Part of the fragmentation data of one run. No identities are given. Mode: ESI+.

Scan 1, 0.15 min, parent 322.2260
154.0613:11 161.8493:17 170.9267:9 178.8506:15 179.0452:10 179.8595:30 195.0359:47 196.0392:100 196.1050:10 196.1444:24 196.9165:17 197.1055:16 197.8709:12 212.9336:10 219.8918:12 221.0947:17 221.1651:15 232.9599:11 238.0867:76 238.1257:11 238.1565:67 238.1929:11 238.9567:11 239.1519:58 262.9827:10 280.1388:10 305.2743:11 322.2231:66

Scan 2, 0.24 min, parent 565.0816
195.0358:27 268.9495:3 295.0030:1 310.9979:6 329.0088:15 353.0446:3 371.0552:100 565.0856:7

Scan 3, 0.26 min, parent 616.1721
195.0361:3 268.9509:1 310.9959:1 329.0087:3 371.0556:17 498.1516:1 543.1462:1 557.1648:13 565.0896:1 614.2332:1 616.1774:100

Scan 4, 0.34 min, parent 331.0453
56.9676:2 165.0335:1 172.0274:1 179.0498:2 181.0647:5 182.0126:1 183.0438:3 195.0444:2 197.0604:1 199.0760:3 207.0443:7 213.0556:2 225.0550:20 231.1113:3 243.0659:12 251.0350:6 257.0763:2 261.0766:2 269.0459:18 271.0245:1 271.1076:2 273.0134:2 285.1281:1 287.0562:49 305.0668:6 313.1197:4 315.0814:49 331.0464:100

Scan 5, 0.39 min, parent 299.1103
104.9526:9 112.8923:10 116.8967:10 130.9368:13 135.0028:38 165.0759:19 166.9518:13 183.0845:7 187.0003:34 202.9699:40 203.0533:90 203.1084:8 204.0727:31 204.1220:42 204.1345:14 211.1082:22 216.9285:23 217.0185:87 217.0799:13 224.9905:8 225.1014:14 238.8890:8 238.9826:22 239.0008:100 239.1035:22 243.0627:14 254.1293:32 282.1275:52

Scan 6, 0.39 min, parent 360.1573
112.8956:41 114.8936:20 136.9388:13 149.0576:39 187.0023:24 195.9834:20 202.9669:33 203.0537:24 217.0188:75 238.0949:23 239.0005:59 239.1032:15 254.1301:46 255.1416:14 261.9315:15 262.0840:13 262.7581:41 272.1385:27 277.9049:44 282.1142:12 282.1306:23 299.0089:30 299.0911:21 299.1259:50 299.1523:31 300.1573:19 332.1610:41 360.1555:100

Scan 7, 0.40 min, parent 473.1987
112.1005:3 112.8960:28 136.9401:11 210.8730:4 218.9430:8 234.9182:5 249.0999:7 276.9017:9 292.8769:100 308.8491:8 316.9215:9 359.0691:4 360.1078:4 360.1570:6 361.0671:19 363.0665:6 374.8765:5 412.9673:6 471.6783:5

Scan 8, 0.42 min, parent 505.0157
112.8956:1 136.9408:1 151.1232:2 172.9769:1 187.1000:12 202.9704:1 210.8721:1 218.9436:5 234.9172:2 284.9725:1 285.0773:3 300.9479:6 308.8519:3 316.9221:6 332.8954:1 382.9491:1 395.0465:14 398.9246:1 406.8305:1 444.9120:1 471.0386:2 471.1632:15 480.9294:5 503.4212:1 505.0163:100

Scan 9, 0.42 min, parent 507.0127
151.1229:2 172.9767:1 187.0994:11 189.0966:2 285.0774:3 287.0748:1 300.9482:1 308.8528:1 310.8505:1 395.0463:10 397.0434:8 471.1653:2 480.9247:1 505.0150:27 505.4146:1 507.0130:100

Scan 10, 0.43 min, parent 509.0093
151.1225:3 172.9757:1 187.0996:11 189.0964:6 285.0768:3 287.0741:1 395.0453:7 397.0440:14 399.0405:3 505.0151:4 507.0134:53 507.4060:1 509.0105:100

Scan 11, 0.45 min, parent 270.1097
99.0785:1 136.1189:2 149.0608:3 149.1332:2 150.9745:5 151.1218:9 159.1186:3 216.1115:1 232.9904:33 233.0256:3 233.0780:14 233.0956:2 233.1139:1 233.2008:67 235.1395:4 270.1106:100

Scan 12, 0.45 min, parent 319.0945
94.9297:7 136.9400:23 138.9380:41 149.0942:1 151.1184:2 160.9026:4 165.0926:2 176.8754:4 176.9340:3 210.0948:1 218.9431:11 220.9031:3 220.9415:21 222.1556:2 232.9926:16 233.0747:4 233.2009:22 234.9171:2 236.9152:7 253.1894:2 270.1115:57 270.1400:2 270.2071:3 270.2636:3 273.1304:3 274.9095:7 283.1692:2 319.0950:100

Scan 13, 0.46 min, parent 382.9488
120.9672:5 136.9396:49 178.8744:5 202.9691:20 218.9427:47 232.9916:6 233.2004:5 236.9156:13 254.9736:23 270.1107:19 274.9095:7 279.9658:6 284.9723:36 285.0340:4 294.9934:4 300.9468:55 319.0970:68 319.1361:6 319.2243:5 336.9113:4 336.9743:8 337.0543:8 337.1041:100 337.1798:9 337.2135:7 337.2407:7 338.9813:11 382.9474:11

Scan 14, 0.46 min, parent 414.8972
136.9398:75 212.8426:13 218.9431:76 234.9164:54 270.1108:9 284.9766:23 294.8724:10 294.9296:44 300.9454:25 316.9214:100 317.0907:9 319.0958:23 319.1153:6 319.1536:10 332.8966:13 333.0460:9 333.0833:7 337.1067:48 382.9505:16 383.0996:12 383.1555:9 383.1861:6 392.9067:46 392.9669:16 393.1008:8 393.1509:10 393.2120:6 414.8969:24

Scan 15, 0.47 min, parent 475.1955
261.1093:1 294.9282:2 345.2235:1 376.9308:2 389.1785:1 392.9060:2 433.2094:16 450.2346:5 455.0472:2 455.1894:100 455.2954:1 457.2740:1 475.1956:23

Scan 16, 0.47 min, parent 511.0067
176.8757:4 187.0988:6 189.0957:8 270.9431:3 294.9318:4 318.8863:2 318.9193:3 376.9345:3 392.9047:5 397.0458:4 399.0395:5 412.9665:3 428.9368:8 433.2094:13 450.2385:4 453.7827:3 455.1189:2 455.1876:89 455.2734:3 475.0216:4 475.0402:4 475.0833:3 475.1950:36 475.3045:3 475.3292:4 499.1566:7 499.2302:7 511.0076:100

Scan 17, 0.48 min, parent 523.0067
132.0583:6 134.0540:2 187.0993:4 189.0981:7 203.0955:4 287.0735:4 294.9408:2 397.0370:7 399.0367:9 399.0556:2 433.2114:7 449.9631:2 451.9699:18 455.1888:46 474.9067:2 475.0294:3 475.1598:4 475.1957:19 475.2618:2 475.3464:4 499.1120:3 499.2151:4 499.2914:3 510.9579:4 511.0069:81 511.1051:2 511.1636:3 523.0067:100

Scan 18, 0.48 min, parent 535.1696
172.9780:2 203.0938:3 294.9301:3 399.0405:6 411.0374:4 413.0371:3 425.1242:2 425.1493:4 433.2069:2 433.2204:2 451.9684:23 452.9166:4 455.1897:17 463.1152:2 475.1896:11 475.3211:4 477.9739:2 499.2495:3 510.9388:4 511.0076:45 511.1685:3 511.2167:4 523.0061:98 523.1096:2 523.1763:4 523.2420:3 523.2945:7 535.1677:100

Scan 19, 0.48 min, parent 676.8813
195.0461:2 342.0009:3 397.0377:4 399.0366:5 411.0391:2 413.0404:3 425.1329:4 433.2109:3 451.9656:19 452.9142:2 453.1745:2 455.1899:11 475.0303:3 475.1955:5 499.1851:2 499.3030:2 511.0060:27 511.2805:3 521.3527:2 523.0091:46 523.2051:2 523.2644:5 534.9091:6 534.9766:3 535.1683:100 535.2204:2 535.2548:7 535.2950:3

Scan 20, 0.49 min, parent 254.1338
59.0632:6 59.0704:1 60.0598:1 60.0676:3 115.0756:2 117.9714:2 137.1356:1 148.9562:2 149.0974:2 152.0329:2 155.1041:2 163.0736:3 166.1204:2 167.1551:1 176.0816:2 179.1467:3 195.0378:3 196.0392:19 209.1174:22 209.1629:1 209.1694:4 209.2015:100 211.0870:2 236.1653:1 237.1071:1 237.1234:2 238.1001:3

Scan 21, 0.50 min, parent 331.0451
56.9678:3 153.0322:2 165.0342:2 181.0283:2 181.0659:5 183.0457:5 195.0458:5 199.0371:3 199.0747:5 201.0576:2 207.0446:8 209.2003:7 213.0590:2 225.0561:23 232.9945:3 243.0653:11 251.0351:6 254.1386:3 261.0826:2 269.0465:24 270.9498:15 277.0841:76 277.1261:3 277.1791:3 277.2234:3 287.0572:46 305.0659:6 331.0465:100

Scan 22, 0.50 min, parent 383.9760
170.0309:2 171.0076:2 172.9892:3 194.0249:3 199.9936:1 212.0331:2 242.0112:3 258.0447:4 260.0224:1 265.9552:3 277.0858:3 284.0221:2 286.0016:2 287.0610:4 293.9837:2 300.0207:2 302.0314:30 328.0150:3 331.0453:8 331.1892:2 337.9709:3 339.9782:2 344.9483:2 345.9188:2 346.0211:100 346.1943:2 367.2751:2 383.9776:53

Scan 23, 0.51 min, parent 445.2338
59.0635:24 302.0331:2 346.0215:4 383.9765:5 425.1384:100 425.2276:1 445.2354:34

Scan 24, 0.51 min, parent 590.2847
184.0727:2 302.0245:3 346.0268:3 383.9766:4 425.1387:100 425.2292:2 444.9136:1 445.0252:1 445.1707:1 445.2355:48 445.2771:2 445.3177:1 531.2093:6 590.2893:16

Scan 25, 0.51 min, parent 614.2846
104.1070:1 184.0744:5 346.0245:2 383.9739:4 425.1367:77 425.2444:1 431.2180:2 444.9207:2 445.1512:1 445.2339:39 445.2909:2 445.3407:2 530.1281:1 531.2128:8 554.0793:1 555.2136:31 555.2539:1 555.2654:1 572.3095:1 589.9847:2 590.0991:2 590.1528:3 590.2065:4 590.2969:30 596.2525:2 614.2883:100

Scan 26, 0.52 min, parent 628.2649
184.0742:3 195.0352:2 415.2509:2 425.1384:28 431.2165:1 431.2325:1 445.1975:2 445.2336:18 531.2153:3 555.2162:29 569.1892:4 581.1407:1 582.2567:1 590.2349:1 590.2791:4 590.3007:7 590.3301:3 590.4100:1 596.2473:1 597.2220:2 611.1531:6 614.1443:2 614.1783:3 614.1993:5 614.2870:100 614.4844:1

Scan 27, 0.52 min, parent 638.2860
195.0356:3 425.1422:18 431.2134:5 445.2327:6 445.2571:5 531.2204:4 555.2144:31 569.1912:10 579.2109:9 590.2890:7 590.3052:3 590.3257:6 609.2217:3 611.1529:14 614.1771:8 614.2184:4 614.2890:100 614.3425:5 614.3801:3 614.4731:3 628.0321:9 628.1963:15 628.2211:4 628.2673:36 628.3004:11 628.4976:7 629.1741:5 638.2895:54

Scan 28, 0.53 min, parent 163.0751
50.0189:9 51.0279:9 51.0343:3 53.0420:40 55.0235:6 77.0401:6 81.0330:1 91.0557:3 95.0469:2 105.0345:100 108.0861:2 115.0515:2 163.0739:72

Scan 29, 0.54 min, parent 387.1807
59.0623:1 105.0703:22 121.0666:1 143.0857:1 144.0459:2 147.0663:1 163.0755:9 187.1253:3 193.0593:1 195.0352:2 217.0140:2 239.1250:2 239.1383:3 260.2889:1 260.3242:2 261.0276:1 261.1103:100 261.1496:1 267.1426:1 387.1808:15

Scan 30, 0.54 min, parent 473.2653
59.0636:33 453.1712:64 473.2678:100

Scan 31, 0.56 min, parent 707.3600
59.0628:2 155.0709:5 217.1083:8 252.1959:2 261.1273:2 389.1832:4 415.2150:9 433.2213:2 437.1919:2 453.1700:6 473.2565:2 477.2302:1 514.3191:100 605.2828:9 618.1997:2 619.1835:5 647.1802:14 647.2330:4 648.1772:3 649.2620:5 649.3129:97 665.9808:2 666.1037:3 666.1709:5 666.2377:4 666.3389:93 666.4402:2 707.3638:32

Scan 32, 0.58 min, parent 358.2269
147.0641:3 149.0241:2 172.9414:1 193.1230:3 222.1209:1 235.1693:4 237.1420:2 239.1278:1 255.1090:1 256.1205:2 256.9656:9 263.1616:2 263.1815:2 274.9754:8 281.0860:2 281.1380:25 281.1775:5 281.1967:3 292.9840:2 297.1325:1 298.1287:2 316.1311:4 316.9330:2 341.0890:2 342.1983:11 343.2058:4 346.1691:1 358.2295:100

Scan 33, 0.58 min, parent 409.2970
195.1191:14 205.1555:10 223.1698:24 235.1652:14 237.1403:9 256.9583:10 261.1910:10 267.1236:23 274.9772:17 281.1455:14 314.1954:14 316.1324:9 342.1945:27 343.2054:26 346.0209:9 355.2762:17 356.2672:11 358.0111:9 358.2285:100 358.2518:13 358.8586:10 369.2661:15 387.1815:63 387.2147:15 388.3182:8 391.2773:13 404.2108:36 409.2929:21

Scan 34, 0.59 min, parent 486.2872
135.0804:2 281.1409:9 295.1217:2 399.1729:2 415.2142:65 437.1643:2 437.1955:39 443.2325:16 443.3438:2 460.2701:100 486.2829:1

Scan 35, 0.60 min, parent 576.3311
184.0731:7 281.1391:2 415.2127:27 437.1969:3 443.2383:2 460.2697:7 502.1165:2 502.2815:100 558.3243:2 576.3320:16

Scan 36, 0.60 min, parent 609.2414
116.9679:3 195.0363:100 415.2136:3 502.2824:14 576.3334:4 609.2433:32

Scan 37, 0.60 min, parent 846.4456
119.0861:4 135.0803:2 195.0365:9 281.1395:6 295.1190:1 397.2031:1 413.9071:1 415.2132:100 432.2401:63 609.2433:6 846.4480:27

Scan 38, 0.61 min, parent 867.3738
415.2143:11 432.2415:3 451.7431:1 453.1684:100 846.4465:2 867.3776:22

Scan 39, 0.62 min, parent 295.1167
59.0648:3 67.0581:2 105.0700:4 109.0661:2 116.9681:12 133.0644:68 134.9794:12 149.0239:15 151.0804:10 152.9893:3 165.1252:1 195.0370:68 196.0448:2 237.0841:100 249.2207:1 277.2191:12 295.1184:12

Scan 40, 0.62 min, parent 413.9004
100.1159:4 129.0608:2 149.0282:11 150.0307:3 159.1167:2 195.0371:23 199.0842:4 223.0473:2 230.1637:4 236.1677:2 237.0859:35 251.1384:9 263.1292:1 267.1221:5 267.1375:2 277.2144:17 285.1317:5 295.1033:15 295.1243:15 295.1692:3 295.2213:7 295.2450:5 341.1894:6 397.0782:16 397.1612:5 397.2020:100 397.2600:19 397.3144:6

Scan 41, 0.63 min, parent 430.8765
116.9669:2 133.0648:6 195.0367:13 235.1651:1 237.0845:19 279.1296:2 281.1389:2 295.1168:2 297.1372:5 413.8964:2 415.2136:100 418.2220:14 418.2995:1

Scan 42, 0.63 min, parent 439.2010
195.0359:11 237.0823:13 244.2274:2 245.2345:3 279.1242:1 281.1415:2 295.1175:1 297.1367:3 305.1347:1 397.2033:1 413.9200:1 415.1742:1 415.2132:45 418.1872:1 418.2212:6 431.1874:1 431.2535:1 431.2734:3 431.3108:1 439.2018:100

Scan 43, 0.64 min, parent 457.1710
195.0408:3 237.0862:5 297.1634:1 305.1251:3 396.9891:1 398.3301:1 415.2144:23 418.2252:2 431.2757:1 438.9848:1 439.2004:100 439.2617:1 440.2062:2 457.1730:41

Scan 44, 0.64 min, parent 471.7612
195.0364:1 237.0778:5 355.1424:1 396.9855:1 413.9137:2 415.2124:20 439.2020:100 440.2240:5 452.1616:2 457.1756:59 457.2112:1 457.2690:2 457.3248:8

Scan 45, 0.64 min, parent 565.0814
195.0356:25 237.0852:1 268.9478:2 278.2152:1 281.1371:2 282.1416:2 295.0014:2 310.9979:5 329.0076:14 353.0498:3 369.8891:1 371.0553:100 373.2541:9 415.2118:8 416.2176:16 439.1999:15 457.1761:10 457.2538:2 485.3083:5 503.2864:95 503.3632:2 565.0882:5

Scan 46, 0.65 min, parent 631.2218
195.0359:6 310.9975:1 329.0109:3 371.0562:21 373.2547:1 416.2197:2 435.8175:1 437.1955:100 439.2030:3 457.1759:2 503.2873:13 631.2253:9

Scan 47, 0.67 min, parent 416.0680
69.0353:1 91.0549:5 92.0580:2 107.0858:3 108.0890:2 117.0702:1 119.0861:100 120.0892:73 129.0548:1 133.0649:4 134.0681:2 135.0805:13 136.0838:8 147.0650:1 281.1400:3 282.1426:6 295.1196:2 296.1234:3 398.2072:4

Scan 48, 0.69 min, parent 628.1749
214.1548:1 281.1407:1 282.1433:2 295.1134:1 296.1188:1 398.2042:2 414.9052:1 415.2119:2 416.2163:100 423.0020:6 499.0324:2 525.0845:1 555.0982:20 611.1592:74 617.1855:2

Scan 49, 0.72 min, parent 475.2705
59.0637:21 60.0664:4 60.0831:1 119.0863:1 415.2168:1 416.2168:5 458.2267:1 473.2679:69 475.2747:100

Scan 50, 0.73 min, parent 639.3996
225.1970:27 281.1400:2 415.2134:18 512.7051:1 514.1838:3 514.3191:100 639.4048:6

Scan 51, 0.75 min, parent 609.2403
116.9685:3 195.0369:100 415.2129:10 437.1946:4 460.2726:5 502.2816:22 609.2423:26

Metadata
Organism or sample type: Mus musculus
Study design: Agouti mouse dams were fed control, Mediterranean or western diets before and during pregnancy and lactation. Plasma lipidomics of offspring at about 10 months of age tests whether prenatal diet changes lipid composition and metabolic risk.
Run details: material: plasma; method: QTOF positive mode; treatment: western diet (maternal); time: 10.5 months of age
Dataset: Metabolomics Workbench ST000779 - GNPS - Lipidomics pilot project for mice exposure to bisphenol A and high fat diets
